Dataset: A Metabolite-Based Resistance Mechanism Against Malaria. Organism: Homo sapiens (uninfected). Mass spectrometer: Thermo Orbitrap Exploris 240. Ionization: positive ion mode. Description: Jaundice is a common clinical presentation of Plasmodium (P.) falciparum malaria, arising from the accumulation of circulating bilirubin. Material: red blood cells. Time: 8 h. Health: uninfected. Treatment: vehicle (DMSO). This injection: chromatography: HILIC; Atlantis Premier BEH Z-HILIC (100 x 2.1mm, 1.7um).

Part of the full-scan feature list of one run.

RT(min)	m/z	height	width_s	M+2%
11.83	309.1288	5.4e4	7	-
11.85	393.0176	1.7e5	19	-
11.85	890.6467	1.1e5	5	-
11.85	428.0271	8.6e4	19	-
11.85	159.1490	7.6e4	164	-
11.85	843.5547	6.2e4	6	-
11.85	424.3627	5.9e4	304	-
11.85	735.0504	5.4e4	10	-
11.86	357.2345	2.5e5	12	-
11.86	428.2860	2.3e5	11	-
11.86	74.0950	1.2e5	7	-
11.86	357.2302	1.0e5	12	-
11.86	179.1228	6.4e4	14	-
11.86	233.0665	6.3e4	12	-
11.86	841.0538	5.8e4	10	-
11.86	336.3104	5.3e4	298	-
11.88	719.0822	2.4e5	10	-
11.88	387.0097	2.2e5	17	-
11.88	350.0510	1.2e5	12	-
11.88	179.6269	1.2e5	13	-
11.88	408.9916	9.3e4	19	-
11.89	482.0912	3.9e5	7	-
11.89	273.9879	8.4e4	10	-
11.89	232.9614	7.7e4	8	-
11.89	349.0679	6.7e4	12	-
11.89	349.0651	6.7e4	10	-
11.89	432.0560	6.0e4	6	-
11.89	486.1046	6.0e4	7	-
11.91	118.0860	4.7e5	18	-
11.91	138.0580	1.5e5	8	-
11.91	88.0391	8.1e4	7	-
11.91	520.0378	6.5e4	9	-
11.91	799.3169	5.2e4	9	-
11.92	194.1172	4.1e5	16	-
11.94	891.0585	5.5e4	7	-
11.95	335.0635	1.2e5	35	-
11.97	336.1397	1.7e5	7	-
11.97	890.9416	6.7e4	7	-
11.99	249.1078	1.4e5	6	-
12.08	194.1172	4.0e5	13	-
